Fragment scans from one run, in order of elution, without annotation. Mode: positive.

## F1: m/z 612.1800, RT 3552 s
mz,intensity
149.0447,23
167.0552,8
221.0840,30
223.0805,13
239.0945,21
241.0913,9
281.0510,10
283.0483,8
285.0092,28
286.0098,11
287.0062,22
299.0614,19
300.0623,8
301.0586,18
355.0695,68
356.0699,40
357.0670,100
402.9821,11
417.0341,11
420.9925,12
499.3326,10
555.3963,11

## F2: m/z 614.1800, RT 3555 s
mz,intensity
149.0448,29
151.0415,16
221.0843,23
222.0851,12
223.0808,25
239.0948,13
241.0913,17
283.0485,12
285.0095,19
286.0098,19
287.0066,51
288.0065,13
289.0045,12
299.0617,12
301.0589,25
355.0696,20
356.0701,26
357.0676,100
358.0677,46
359.0653,62
404.9798,13
422.9903,11

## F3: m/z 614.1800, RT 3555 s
mz,intensity
221.1522,4
222.0554,3
223.0896,4
268.9678,3
281.1346,2
282.0868,2
283.0221,5
305.3659,2
355.1005,21
356.0867,30
357.0890,100
358.0709,53
359.0772,65
373.1222,6
374.1635,3
375.1608,4
557.5911,3
580.3593,3
581.1901,10
595.7067,4
596.6908,4
597.3082,8

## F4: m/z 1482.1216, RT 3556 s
mz,intensity
364.3815,10
365.3399,21
366.3657,5
390.3568,49
391.3365,6
488.4678,5
489.4786,3
587.7291,13
588.6427,12
613.6900,8
614.7615,8
668.8448,3
728.6147,41
729.6554,44
737.6108,5
753.6339,9
754.6987,82
755.6426,100
788.6117,8
976.8462,14
977.9969,29
1004.0536,6

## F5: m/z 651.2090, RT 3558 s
mz,intensity
283.3252,7
308.3055,8
309.2382,12
408.4580,11
465.6641,8
510.5257,8
538.9634,9
551.5921,7
562.6807,10
590.8210,10
591.6419,16
593.6328,16
594.5082,23
595.5436,56
605.7578,9
606.9305,8
615.7211,13
619.7396,6
623.7180,18
632.7104,100
633.7725,64
634.8041,7

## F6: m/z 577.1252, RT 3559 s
mz,intensity
221.0906,38
222.1953,3
264.3003,32
281.0652,27
282.3221,4
292.3055,13
295.2317,3
341.2867,4
355.1035,57
415.0782,30
489.1024,16
517.5868,5
520.5771,11
521.4619,12
531.6476,4
540.6519,3
541.6946,4
546.6491,9
547.6634,4
558.6442,83
559.6073,100
560.5954,15

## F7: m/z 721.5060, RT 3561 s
mz,intensity
184.0011,100
185.0864,23
437.4174,2
579.7534,7
580.7793,39
581.6453,43
582.6260,3
607.6429,3
625.0244,3
635.6979,3
663.5977,99
664.6964,10
665.6112,5
675.6622,3
676.7219,6
677.6753,14
686.6886,2
703.7203,9
704.7679,10
705.6334,9
713.5421,3

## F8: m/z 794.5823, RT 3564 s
mz,intensity
107.9746,5
120.9659,9
146.9812,6
164.0086,12
184.0731,100
185.0779,5
199.8791,4
249.2411,4
286.8729,4
410.9220,5
426.6869,4
495.2482,7
653.5391,30
735.5284,10

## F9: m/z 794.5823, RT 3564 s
mz,intensity
184.0182,15
607.6836,3
609.7511,8
611.6803,2
651.7040,2
653.6189,44
654.3860,6
663.6549,7
664.6483,2
671.6855,6
735.0304,10
735.6523,100
736.4550,2
751.6400,35
776.8451,6
777.7523,3

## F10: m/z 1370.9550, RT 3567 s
mz,intensity
741.5994,9
788.8658,100
789.6305,5
908.6958,29
1072.8695,22
1168.3898,8
1336.1453,29

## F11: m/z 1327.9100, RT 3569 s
mz,intensity
327.1265,4
439.2784,13
440.4396,10
441.2203,3
495.4202,46
496.3763,26
497.3622,9
551.4791,30
552.4692,44
553.5839,4
606.9222,7
607.5785,23
608.6318,44
609.5634,27
663.6012,97
664.5203,100
665.6495,79
733.8000,5
788.7988,4

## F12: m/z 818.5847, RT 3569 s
mz,intensity
184.0738,8
185.0882,6
186.0965,5
607.4740,8
631.6516,4
632.6820,5
633.6584,74
634.3815,4
663.5225,100
664.8853,4
677.7156,10
759.6833,3
761.4812,2
775.6244,2
800.8344,3

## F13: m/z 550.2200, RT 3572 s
mz,intensity
221.0746,35
264.2631,24
265.2829,27
266.2469,2
295.0854,19
369.1366,34
443.1085,22
493.5077,4
517.1533,5
531.6289,51
533.1389,100

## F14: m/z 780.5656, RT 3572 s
mz,intensity
284.3201,3
366.2548,4
388.3954,10
390.4351,38
391.3250,43
392.3041,21
393.4435,7
416.3134,4
418.8387,6
420.3454,12
488.3799,4
518.6890,4
638.7672,9
639.6904,100
663.4918,12
664.6503,12
665.6412,3
667.7570,4
669.7590,5
721.7324,5
737.0289,4
762.8418,39

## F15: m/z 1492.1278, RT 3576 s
mz,intensity
605.6774,62
606.6793,100
607.6689,52
746.6913,43
747.7292,55
748.7017,30

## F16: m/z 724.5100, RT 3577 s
mz,intensity
184.1491,8
285.1129,3
364.3666,13
386.2798,4
390.4418,12
409.4664,4
414.6864,6
583.6749,15
601.9293,3
605.7390,5
608.7338,5
609.6093,9
622.9369,5
663.6642,70
664.6418,32
665.6544,100
666.6199,7
667.6548,7
681.5892,73
705.9479,6
706.7775,19
709.8683,3

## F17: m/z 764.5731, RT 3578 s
mz,intensity
184.0448,16
184.9451,5
236.2952,24
390.4587,3
441.5183,2
526.5100,2
572.8857,13
577.7363,5
578.6548,6
579.7441,8
584.6826,100
585.3813,8
586.7258,3
602.7576,19
608.5295,2
609.6309,3
663.7136,21
664.6978,19
665.5948,45
706.6743,4
721.6754,6

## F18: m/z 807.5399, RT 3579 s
mz,intensity
221.1304,3
237.2197,4
438.2378,2
452.5260,2
509.3629,3
610.7271,3
627.8102,5
648.8696,2
654.9603,3
664.7255,3
665.7585,20
666.6774,100
684.9962,2
748.8582,5
772.7498,2
789.7134,8

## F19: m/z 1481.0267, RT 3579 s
mz,intensity
321.1938,5
339.3357,9
390.3612,37
392.3226,6
586.9078,11
587.6256,3
613.7292,26
667.1605,4
710.6443,2
728.6632,8
736.7578,4
754.6709,100
780.8499,4
814.7610,3
951.0270,7
976.6809,5
1255.5612,3

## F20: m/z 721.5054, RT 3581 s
mz,intensity
184.1800,100
185.1524,30
580.6594,25
581.6204,18
661.6211,4
662.2605,12
664.2009,15
702.9596,19

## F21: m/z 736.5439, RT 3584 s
mz,intensity
104.1414,3
109.8412,3
184.0731,40
185.0760,8
186.0788,5
266.2840,100
292.2998,54
495.2513,15
496.2737,4
503.2491,3
533.8021,3
551.3274,15
552.3296,6
581.4541,4
590.5818,3
608.3942,4
660.9114,3

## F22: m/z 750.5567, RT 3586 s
mz,intensity
299.3399,7
390.3616,9
414.3723,3
446.3594,8
466.5068,10
501.7195,3
607.7074,73
608.6550,17
609.7139,83
626.6769,8
663.5469,100
664.6388,12
665.8904,12
694.8770,15
707.7104,66
715.9771,3

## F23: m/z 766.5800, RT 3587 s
mz,intensity
350.3872,8
363.4408,19
364.3172,49
377.4183,9
378.3804,27
389.4381,10
390.3896,44
392.4349,8
403.4785,26
404.3895,100
418.4054,25
585.7173,17
586.7198,61
603.9591,8
604.8179,13
625.7177,12
663.6096,8
665.6611,9
707.6421,19
723.7115,10
748.7162,41
749.6542,10

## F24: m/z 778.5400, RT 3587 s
mz,intensity
184.0590,8
311.3091,4
361.3898,4
387.4076,4
388.3828,11
389.3492,28
390.3288,100
391.4326,4
392.3488,15
418.3587,51
593.7147,3
636.7613,5
637.6956,11
654.6818,5
663.6604,17
664.6422,4
720.7495,11
734.6233,27
735.6229,18
759.8796,6
760.6533,28
761.6105,4

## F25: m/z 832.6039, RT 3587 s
mz,intensity
170.1674,14
184.0710,100
185.0794,14
246.2084,3
647.7394,7
663.6486,17
691.8989,6
774.9415,3
814.8542,14

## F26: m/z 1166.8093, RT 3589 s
mz,intensity
283.3413,12
388.4296,8
508.2517,11
524.5052,4
538.5201,15
604.7654,7
653.8628,6
680.8506,100
767.0016,4
797.0304,22
841.5112,14
842.9126,32
928.6614,16
1004.8903,58
1023.2324,6
1027.2482,22
1090.9120,35
1106.9381,4
1108.4120,27
1109.1517,10
1149.1611,13

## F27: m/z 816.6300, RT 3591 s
mz,intensity
184.1076,100
185.0400,26
186.1250,10
631.6822,56

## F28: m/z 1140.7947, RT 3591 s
mz,intensity
282.3437,7
311.3380,82
423.1863,19
443.5139,5
580.4053,25
630.7243,6
636.8577,6
654.6769,70
687.9769,10
777.7363,10
807.9410,12
857.7933,11
883.7189,6
921.8978,21
937.8740,14
978.9955,29
1029.8121,12
1060.4449,100
1081.1576,13
1104.9976,12
1117.9075,5
1123.0258,19

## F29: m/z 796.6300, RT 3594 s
mz,intensity
184.0343,100
480.4250,3
556.4839,13
655.6843,71
656.5933,2
753.7574,3

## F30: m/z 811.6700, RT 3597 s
mz,intensity
184.0526,100
628.6810,6
670.7659,6
751.6573,4
752.6449,37
793.8241,24

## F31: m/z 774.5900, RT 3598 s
mz,intensity
184.1023,15
185.0223,3
631.7250,9
632.7291,15
633.6956,100
634.3273,4
756.8326,2

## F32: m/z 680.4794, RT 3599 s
mz,intensity
599.6343,2
622.7797,4
624.6676,3
644.8068,10
662.7642,100
663.7137,21

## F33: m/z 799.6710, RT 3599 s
mz,intensity
184.0509,100
185.0607,3
658.7157,16
781.7545,19

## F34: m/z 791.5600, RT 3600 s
mz,intensity
124.9999,3
184.0731,100
185.0767,32
186.0775,24
187.0804,3
264.2680,7
265.2711,3

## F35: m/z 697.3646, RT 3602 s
mz,intensity
305.3055,18
323.3108,100
323.9766,3
340.0525,27
566.6852,3
678.7357,6
680.3230,73

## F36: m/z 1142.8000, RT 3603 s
mz,intensity
264.2245,7
290.3044,13
309.2799,4
440.2831,3
522.3971,3
538.4437,6
540.5139,11
556.6323,4
612.4755,3
638.8256,47
640.8375,12
654.8351,3
656.2076,11
656.8597,100
716.9919,4
818.8737,25
980.8981,44
1025.7709,4
1027.1617,4
1050.1171,4
1062.6980,8
1125.1418,6

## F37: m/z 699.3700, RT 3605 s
mz,intensity
196.2247,2
305.3036,16
307.3134,9
323.3372,79
324.3706,25
340.0356,7
341.2560,7
342.1314,16
568.7670,6
662.8142,2
680.9292,11
682.2975,100
682.9647,3

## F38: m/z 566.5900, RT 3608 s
mz,intensity
267.2686,52
268.2483,6
296.3442,13
300.3300,10
310.3543,16
548.6694,100
549.6586,39

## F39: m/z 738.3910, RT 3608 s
mz,intensity
164.0079,4
266.2841,100
267.2874,89
268.2906,16
295.3200,2
311.2917,2
551.3228,2

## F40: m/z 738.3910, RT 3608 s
mz,intensity
266.2994,100
267.3116,97
311.3643,4
400.4646,3
420.4785,4
421.4090,6
482.5024,3
598.0519,3
620.6285,3
637.6355,2
663.5299,28
664.2609,3
665.0347,3
680.7800,4
681.6851,6
682.7241,5
693.6400,6
694.7534,6
695.6488,41
704.9492,3
719.8313,6
720.9014,14

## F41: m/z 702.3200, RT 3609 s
mz,intensity
266.2841,3
311.2575,5
313.2731,5
339.2892,100
364.2605,17
702.3206,27

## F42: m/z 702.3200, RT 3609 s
mz,intensity
339.3151,26
340.0632,2
364.2863,100
365.1723,3
390.3204,6
392.3435,7
645.5601,3
683.7563,3
684.6694,19

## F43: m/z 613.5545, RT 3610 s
mz,intensity
268.3024,13
279.2601,25
296.3325,23
297.3615,8
299.3122,9
312.3483,8
426.4851,8
455.5281,9
469.5379,10
482.5745,15
497.5510,9
510.5819,14
511.6515,10
524.6973,16
525.6849,9
538.6977,15
539.6898,11
552.7394,7
553.7659,7
557.4686,30
594.7417,100
595.7071,88

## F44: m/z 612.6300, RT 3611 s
mz,intensity
268.3083,11
284.3091,4
296.3368,21
299.3552,4
312.3324,6
357.0889,4
380.4554,6
408.5015,5
426.4910,9
454.5368,11
464.7015,5
468.5685,14
482.5835,13
492.7728,5
496.5983,16
510.6670,17
524.6521,18
538.6730,14
552.6510,8
556.5006,11
594.7394,100
595.6270,6

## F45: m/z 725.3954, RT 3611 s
mz,intensity
337.3824,8
362.3986,2
363.4089,30
364.3278,100
365.4492,3
388.3213,4
390.3350,26
392.2165,6
585.8689,3
608.7530,4
627.7650,3
628.6600,5
651.8340,3
652.5454,3
669.6469,33
670.6213,16
682.6741,7
683.6920,3
690.8873,3
707.7311,20
708.7056,30
709.4829,3

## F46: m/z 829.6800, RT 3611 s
mz,intensity
184.0352,100
309.3859,3
770.7568,4
811.7981,49

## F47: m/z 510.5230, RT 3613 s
mz,intensity
95.0853,3
97.1013,4
109.1012,4
114.0911,5
140.1432,3
154.1223,5
174.0824,3
211.2054,4
239.2372,6
254.2484,4
254.2830,5
296.3292,2
310.3150,5
338.3785,5
350.3794,5
354.3735,4
386.0999,3
423.4194,4
454.3500,5
480.5103,3
492.5126,65
510.5156,100

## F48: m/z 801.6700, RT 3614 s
mz,intensity
184.0141,100
184.9949,28
186.0051,13
658.6881,4
659.7075,4
660.6752,25
742.8242,2
743.7904,2
783.7260,32

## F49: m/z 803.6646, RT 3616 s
mz,intensity
184.0886,100
185.1402,2
662.7996,3
760.6715,12
785.7863,29

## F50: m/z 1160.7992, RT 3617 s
mz,intensity
311.3636,21
368.4045,22
457.0174,29
599.4907,100
600.4116,77
627.5978,20
651.4604,20
655.7986,28
656.8666,34
658.9211,21
672.8353,72
686.8010,36
788.8523,33
836.9186,25
850.6166,46
961.0579,18
970.0653,26
998.8899,80
999.8940,23
1125.1548,26
1125.9182,34
1129.3811,41

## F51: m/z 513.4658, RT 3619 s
mz,intensity
145.0299,6
173.0350,25
201.0716,100
203.1818,3
217.1628,2
219.0635,9
243.1940,5
443.4517,2
457.3378,11
495.5431,14
496.5478,4

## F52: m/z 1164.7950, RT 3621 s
mz,intensity
345.1705,21
538.6173,51
550.1122,51
553.8102,62
560.3478,27
569.8852,67
602.6978,44
614.1125,35
658.4340,32
712.7882,17
887.0511,25
887.9297,64
897.8987,72
909.3716,30
941.0063,48
1003.0575,34
1024.8132,55
1053.5333,37
1107.1266,23
1121.3484,45
1135.9419,35
1147.1973,100

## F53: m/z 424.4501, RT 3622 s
mz,intensity
95.1342,3
100.1152,38
102.0739,34
128.0986,9
129.9735,3
211.0032,3
270.2907,3
280.3474,3
283.3209,12
310.7143,5
322.3716,4
405.6526,6
406.4779,100
407.4559,22
408.3385,2

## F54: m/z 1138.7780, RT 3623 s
mz,intensity
316.3356,21
359.3348,20
534.6208,22
552.4314,51
635.0198,22
642.6195,22
652.9166,50
692.6016,22
810.8678,19
898.7988,18
973.0404,18
985.0546,16
1026.9426,68
1050.0624,32
1051.0408,19
1057.2804,24
1079.2057,23
1082.3973,19
1120.3744,49
1121.0298,100
1122.2070,31
1128.8682,18

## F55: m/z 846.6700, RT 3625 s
mz,intensity
97.1012,3
104.1069,6
108.9561,3
111.1169,4
136.0871,3
145.0480,3
146.9815,12
184.0733,100
184.1697,8
227.1327,3
245.0966,3
246.0884,6
287.9333,3
358.3144,3
378.9480,3
493.4907,3
512.6862,3
632.6124,4
641.5815,5
661.6074,29
663.5645,6
787.5546,15

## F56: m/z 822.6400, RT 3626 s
mz,intensity
184.0246,100
506.5147,4
556.4572,14
642.8019,5
681.6984,69
762.6979,13
763.7083,42
779.7472,4
804.8545,5

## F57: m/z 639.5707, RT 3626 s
mz,intensity
283.2648,94
284.2850,39
287.2746,5
299.3326,3
301.3208,3
305.2870,28
311.3205,100
312.3200,53
315.3010,5
323.3705,11
328.3820,4
356.4334,5
384.4558,4
501.5394,4
527.6085,14
565.7233,5
583.4649,66
603.6429,6
604.7356,5
620.7455,23
621.7039,78
622.6658,6

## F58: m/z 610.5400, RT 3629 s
mz,intensity
149.0448,24
167.0552,9
221.0841,31
239.0950,24
253.2149,6
281.0512,14
283.2634,12
285.0093,42
296.3308,9
299.0613,26
300.3272,8
311.2929,7
344.9753,7
352.3913,5
353.3966,5
355.0698,100
384.3820,6
400.9851,9
415.0363,9
418.9972,9
591.6167,7
592.6470,9

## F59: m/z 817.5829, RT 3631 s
mz,intensity
125.0000,3
146.9816,6
156.1382,15
164.0070,2
179.9826,5
184.0731,100
185.0767,34
186.0774,29
187.0809,6
264.2688,2
373.2409,16
441.2062,6
459.2136,4
484.2489,3
502.2637,2
633.5745,3
635.5294,3
655.5710,2
677.5464,6
759.5226,6

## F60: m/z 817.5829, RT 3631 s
mz,intensity
184.0212,4
185.0293,2
631.7309,4
632.6747,4
633.6707,100
634.3208,3
663.6039,5
677.7255,3
759.6780,14
775.6069,16
800.9319,4

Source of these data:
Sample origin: Homo sapiens
Instrument: LTQ Orbitrap Velos
Treatment: mock infection
Time: 36 h
Method: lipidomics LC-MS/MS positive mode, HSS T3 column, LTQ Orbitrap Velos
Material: primary human airway epithelial cells
Data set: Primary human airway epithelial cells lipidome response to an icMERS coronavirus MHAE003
